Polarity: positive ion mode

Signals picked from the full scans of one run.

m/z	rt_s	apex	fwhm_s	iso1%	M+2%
428.073	292	3.6e1	3	-	-
806.708	292	2.6e1	3	-	-
111.987	292	1.5e1	4	-	-
839.629	292	1.4e1	4	-	-
1625.360	292	4.7e1	3	-	-
147.046	292	4.6e1	4	-	-
900.138	292	1.9e1	3	-	-
812.658	293	2.1e1	4	-	-
1541.426	293	4.4e1	3	-	-
414.067	293	2.2e1	5	-	-
1597.353	293	2.0e1	2	-	-
1627.355	293	1.8e1	4	-	-
211.130	293	1.5e1	3	-	-
1567.371	293	1.3e1	3	-	-
1209.738	293	1.0e1	3	-	-
770.207	294	4.6e1	5	-	-
797.661	294	4.1e1	4	45	-
413.065	294	4.3e1	4	-	-
414.057	294	1.9e1	5	-	-
143.956	294	1.2e1	4	-	-
565.151	294	1.0e1	10	-	-
648.074	295	3.2e1	2	-	-
405.077	295	1.5e1	4	-	-
385.129	295	4.8e1	4	-	-
625.179	295	2.2e1	8	-	-
479.087	295	1.0e1	5	-	-
509.126	296	4.9e1	4	-	-
851.243	296	1.7e1	4	-	-
115.962	296	1.4e1	3	-	-
117.941	296	1.0e1	3	-	-
321.062	298	1.7e1	5	-	-
225.073	298	1.1e1	3	-	-
581.159	298	3.3e1	4	-	-
169.982	298	1.4e1	4	-	-
568.166	299	1.3e1	2	-	-
495.126	299	1.8e1	5	-	-
594.261	300	2.7e1	4	-	-
624.301	301	1.6e1	5	-	-
515.188	302	3.0e1	3	-	-
569.310	302	2.3e1	3	-	-
596.172	302	1.2e1	6	-	-
671.192	303	3.5e1	6	-	-
493.142	303	3.0e1	4	-	-
110.017	303	1.4e1	14	-	-
738.105	303	3.1e1	4	-	-
331.083	303	2.7e1	4	-	-
638.172	304	1.9e1	5	-	-
662.168	304	1.4e1	3	-	-
655.187	304	4.8e1	4	-	-
141.961	304	4.7e1	16	-	-
102.092	304	1.0e1	7	-	-
596.285	305	1.6e1	3	-	-
589.187	305	2.2e1	3	-	-
115.967	305	1.5e1	12	-	-
156.970	305	1.3e1	5	-	-
114.968	305	1.3e1	6	-	-
171.995	306	1.5e1	4	-	-
307.098	306	1.4e1	4	-	-
447.179	307	3.1e1	3	-	-
347.080	307	2.1e1	3	-	-
351.069	308	1.2e1	6	-	-
177.055	308	1.0e1	5	-	-
594.273	309	2.8e1	5	-	-
788.222	309	2.0e1	3	-	-
875.237	309	1.2e1	3	-	-
117.961	309	1.2e1	11	-	-
112.017	310	2.0e1	26	-	-
159.967	310	1.4e1	3	-	-
639.207	311	3.0e1	5	-	-
158.002	311	2.0e1	6	-	-
111.986	311	1.9e1	10	-	-
793.185	311	1.6e1	4	-	-
145.931	311	1.2e1	4	-	-
186.959	312	3.7e1	11	-	-
639.200	312	2.8e1	5	-	-
110.016	312	1.6e1	2	-	-
169.979	312	1.6e1	17	-	-
315.234	313	1.1e1	3	-	-
297.225	313	1.1e1	3	-	-
139.026	313	1.0e1	9	-	-
141.964	314	4.3e1	13	-	-
154.997	314	1.5e1	3	-	-
145.934	315	1.6e1	6	-	-
105.031	316	1.9e1	3	-	-
354.085	316	4.8e1	4	-	-
858.196	317	2.1e1	2	-	-
891.186	317	2.1e1	4	-	-
130.009	317	1.0e1	10	-	-
112.957	317	1.2e1	6	-	-
772.247	318	1.3e1	4	-	-
877.156	318	1.3e1	4	-	-
149.022	318	1.0e1	4	-	-
590.073	319	3.4e1	4	-	-
330.076	319	2.1e1	4	-	-
401.163	319	1.9e1	6	-	-
1284.726	319	1.7e1	2	-	-
114.972	319	1.2e1	13	-	-
525.122	319	4.9e1	4	-	-
354.092	319	3.8e1	5	-	-
522.251	319	3.5e1	5	29	-
